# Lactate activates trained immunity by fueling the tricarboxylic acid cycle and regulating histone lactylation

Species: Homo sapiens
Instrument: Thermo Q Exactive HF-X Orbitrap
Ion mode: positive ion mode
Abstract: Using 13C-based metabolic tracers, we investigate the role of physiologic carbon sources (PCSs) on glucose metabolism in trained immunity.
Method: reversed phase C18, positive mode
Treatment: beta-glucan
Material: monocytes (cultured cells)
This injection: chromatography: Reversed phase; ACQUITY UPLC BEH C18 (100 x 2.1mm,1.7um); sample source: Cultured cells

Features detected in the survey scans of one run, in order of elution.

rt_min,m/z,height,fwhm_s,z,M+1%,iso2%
0.75,89.0727,4.1e4,7,-,-,-
0.75,95.0161,3.7e4,7,-,-,-
0.75,136.9311,3.4e4,8,-,-,-
0.75,85.0396,1.9e4,13,-,-,-
0.77,153.0445,1.1e5,10,-,-,-
0.79,119.9928,8.0e4,7,-,-,-
0.79,100.4986,3.6e4,5,-,-,-
0.79,128.9981,3.5e4,7,-,-,-
0.79,110.0087,3.5e4,13,-,-,-
0.79,130.9662,3.2e4,6,-,-,-
0.79,121.0121,3.1e4,7,-,-,-
0.79,125.9968,2.1e4,7,-,-,-
0.82,126.9715,2.7e5,18,-,-,-
0.82,113.9637,2.4e5,17,-,-,-
0.82,84.9597,1.5e5,11,-,-,-
0.82,119.0855,2.6e4,48,-,-,-
0.84,124.0523,1.3e5,6,-,-,-
0.84,89.0233,9.6e4,9,-,-,-
0.84,136.5091,6.8e4,10,-,-,-
0.84,130.0080,2.5e4,10,-,-,-
0.84,156.9896,1.9e4,10,-,-,-
0.86,128.9507,3.5e5,16,-,-,-
0.86,113.0209,2.7e5,13,-,-,-
0.86,110.0124,7.7e4,6,-,-,-
0.86,141.0125,4.5e4,7,-,-,-
0.86,144.4954,4.4e4,6,-,-,-
0.86,94.5151,3.8e4,9,-,-,-
0.86,152.0018,2.5e4,6,-,-,-
0.89,140.9871,2.6e5,19,-,-,-
0.89,130.9664,5.2e4,13,-,-,-
0.89,137.0645,3.7e4,15,-,-,-
0.89,118.0787,2.1e4,14,-,-,-
0.89,100.9910,1.6e4,14,-,-,-
0.89,103.0753,1.2e4,7,-,-,-
0.91,118.0883,7.1e4,9,-,-,-
0.91,133.0075,3.6e4,14,-,-,-
0.91,97.0648,1.2e4,9,-,-,-
0.94,83.0071,3.5e4,12,-,-,-
0.94,118.0941,2.8e4,6,-,-,-
0.94,150.9791,2.8e4,11,-,-,-
0.94,114.0316,1.7e4,10,-,-,-
0.96,128.0230,1.8e5,13,-,-,-
0.96,118.0888,6.7e4,6,-,-,-
0.96,119.5195,4.9e4,12,-,-,-
0.96,119.0339,4.8e4,141,-,-,-
0.96,159.0008,3.2e4,9,-,-,-
0.99,137.0426,4.2e5,7,-,-,-
0.99,122.9622,2.0e5,13,-,-,-
0.99,123.0594,1.7e5,6,-,-,-
0.99,123.0300,1.4e5,9,-,-,-
0.99,142.0247,1.3e5,7,-,-,-
0.99,144.9582,1.1e5,13,-,-,-
0.99,123.0490,9.4e4,12,-,-,-
0.99,123.0785,8.5e4,9,-,-,-
0.99,133.9659,8.2e4,13,-,-,-
0.99,116.9634,8.1e4,13,-,-,-
0.99,137.0163,7.5e4,12,-,-,-
0.99,115.9555,7.0e4,12,-,-,-
0.99,117.0118,4.7e4,6,-,-,-
0.99,74.0018,2.5e4,13,-,-,-
0.99,142.9320,2.3e4,45,-,-,-
1.01,116.0706,3.2e5,6,-,-,-
1.01,84.0444,2.7e5,6,-,-,-
1.01,110.0124,1.7e5,9,-,-,-
1.01,125.0709,1.4e5,15,-,-,-
1.01,72.0444,1.4e5,9,-,-,-
1.01,132.0255,1.3e5,12,-,-,-
1.01,114.0550,1.1e5,53,-,-,-
1.01,151.0578,1.0e5,9,-,-,-
1.01,128.9860,7.6e4,21,-,-,-
1.01,122.6787,6.7e4,6,-,-,-
1.01,97.0471,6.3e4,13,-,-,-
1.01,123.4331,5.6e4,12,-,-,-
1.01,78.0337,5.0e4,12,-,-,-
1.01,96.0444,4.4e4,371,-,-,-
1.01,158.0447,4.0e4,13,-,-,-
1.01,159.0134,3.5e4,41,-,-,-
1.01,136.0378,3.3e4,13,-,-,-
1.01,128.0817,3.0e4,16,-,-,-
1.01,108.0443,2.7e4,19,-,-,-
1.03,80.0494,1.6e5,10,-,-,-
1.03,79.0415,1.1e5,12,-,-,-
1.03,150.0547,1.0e5,10,-,-,-
1.03,150.0621,8.4e4,9,-,-,-
1.03,136.6035,6.4e4,10,-,-,-
1.03,129.1022,6.3e4,15,-,-,-
1.03,122.6800,6.2e4,9,-,-,-
1.03,123.4319,6.1e4,9,-,-,-
1.03,97.0760,4.7e4,7,-,-,-
1.03,146.9964,4.0e4,14,-,-,-
1.03,110.9753,4.0e4,19,-,-,-
1.03,87.0263,3.8e4,7,-,-,-
1.03,105.0447,3.7e4,17,-,-,-
1.03,122.0474,3.0e4,9,-,-,-
1.03,90.0801,1.4e4,22,-,-,-
1.06,137.1558,9.8e4,10,-,-,-
1.06,102.1277,9.0e4,9,-,-,-
1.06,137.0509,8.0e4,12,-,-,-
1.06,153.0063,7.6e4,11,-,-,-
1.06,153.0283,6.0e4,11,-,-,-
1.06,127.0753,3.6e4,58,-,-,-
1.06,121.0648,2.9e4,31,-,-,-
1.06,146.0528,2.6e4,52,-,-,-
1.06,147.0288,2.0e4,19,-,-,-
1.06,156.0654,1.7e4,57,-,-,-
1.08,114.9715,2.9e5,6,-,-,-
1.08,131.9505,2.4e5,15,-,-,-
1.08,143.0339,1.4e5,220,-,-,-
1.08,86.0964,8.4e4,38,-,-,-
1.08,136.0141,7.8e4,6,-,-,-
1.08,113.0232,5.7e4,19,-,-,-
1.08,128.0454,4.9e4,37,-,-,-
1.08,112.0393,3.5e4,220,-,-,-
1.08,71.0492,2.3e4,8,-,-,-
1.08,109.0760,2.0e4,17,-,-,-
1.08,127.9719,1.9e4,6,-,-,-
1.08,104.0428,1.5e4,42,-,-,-
1.08,111.0091,1.3e4,13,-,-,-
1.11,143.9590,4.1e5,8,-,-,-
1.11,142.9664,3.8e5,19,-,-,-
1.11,125.9862,2.1e5,24,-,-,-
1.11,110.0348,1.8e5,9,-,-,-
1.11,97.9688,1.7e5,31,-,-,-
1.11,101.0233,1.6e5,6,-,-,-
1.11,91.0389,1.5e5,31,-,-,-
1.11,125.0389,1.4e5,28,-,-,-
1.11,145.9544,1.4e5,26,-,-,-
1.11,93.0127,1.1e5,21,-,-,-
1.11,126.0549,1.0e5,42,-,-,-
1.11,140.9957,7.3e4,115,-,-,-
1.11,121.0509,6.7e4,17,-,-,-
1.11,110.0087,5.9e4,53,-,-,-
1.11,107.0283,2.3e4,14,-,-,-
1.11,102.0130,1.9e4,53,-,-,-
1.11,89.0726,1.9e4,35,-,-,-
1.13,84.0444,4.2e5,11,-,-,-
1.13,114.9715,2.9e5,26,-,-,-
1.13,159.9690,2.6e5,8,-,-,-
1.13,121.0076,1.2e5,41,-,-,-
1.13,128.9871,8.2e4,19,-,-,-
1.13,158.0028,5.0e4,62,-,-,-
1.13,132.0541,2.7e4,6,-,-,-
1.13,79.0178,2.6e4,15,-,-,-
1.13,88.5151,1.4e4,10,-,-,-
1.13,70.0126,1.3e4,31,-,-,-
1.16,138.0493,3.9e5,10,-,-,-
1.16,144.9820,8.7e4,21,-,-,-
1.16,134.0391,4.6e4,26,-,-,-
1.16,105.0546,3.7e4,16,-,-,-
1.16,139.9879,1.9e4,96,-,-,-
1.16,118.0498,1.6e4,155,-,-,-
1.19,72.0808,1.7e5,48,-,-,-
1.19,88.1316,1.2e4,20,-,-,-
1.19,150.9791,9.6e3,20,-,-,-
1.19,115.0632,6.4e3,17,-,-,-
1.22,143.9589,3.4e5,7,-,-,-
1.22,123.0442,1.8e5,16,1,7,-
1.22,132.1018,1.7e5,26,-,-,-
1.22,132.0658,9.3e4,23,1,6,-
1.22,88.9684,8.4e4,43,-,-,-
1.22,147.0440,6.3e4,15,-,-,-
1.22,128.0192,4.7e4,31,-,-,-
1.22,91.0542,4.2e4,15,-,-,-
1.22,95.0491,3.4e4,19,-,-,-
1.22,94.0651,3.2e4,20,-,-,-
1.22,142.9911,2.8e4,117,-,-,-
1.22,158.9722,1.5e4,23,-,-,-
1.22,154.9415,1.2e4,18,-,-,-
1.22,86.0317,8.9e3,20,-,-,-
1.24,111.0232,1.3e5,26,-,-,-
1.24,146.9612,8.7e4,20,-,-,-
1.24,119.0491,8.6e4,15,-,-,-
1.24,131.9743,5.2e4,22,-,-,-
1.24,139.0181,4.1e4,25,-,-,-
1.24,102.9702,3.6e4,28,-,-,-
1.24,157.9737,2.8e4,22,-,-,-
1.24,120.0236,2.5e4,34,-,-,-
1.24,145.9664,1.2e4,18,-,-,-
1.24,128.9980,1.1e4,12,-,-,-
1.24,150.9688,9.1e3,24,-,-,-
1.24,144.9659,6.7e3,7,-,-,-
1.27,89.9398,9.4e4,20,-,-,-
1.27,148.9770,5.0e4,12,-,-,-
1.27,147.5942,2.3e4,10,-,-,-
1.27,88.0800,1.2e4,8,-,-,-
1.27,120.0807,8.1e3,10,-,-,-
1.27,75.0634,6.5e3,15,-,-,-
1.30,101.0233,2.1e5,15,1,5,-
1.30,137.0593,1.7e4,19,-,-,-
1.30,125.0025,8.1e3,18,-,-,-
1.30,117.0910,6.0e3,15,-,-,-
1.33,133.0988,6.8e4,7,-,-,-
1.33,132.1288,2.2e4,8,-,-,-
1.33,142.0263,1.2e4,12,-,-,-
1.33,105.0032,7.4e3,20,-,-,-
1.36,127.0389,1.9e5,17,-,-,-
1.36,105.9348,7.9e4,35,-,-,-
1.36,88.1120,6.4e3,15,-,-,-
1.36,133.9297,5.6e3,8,-,-,-
1.36,146.9375,5.4e3,7,-,-,-
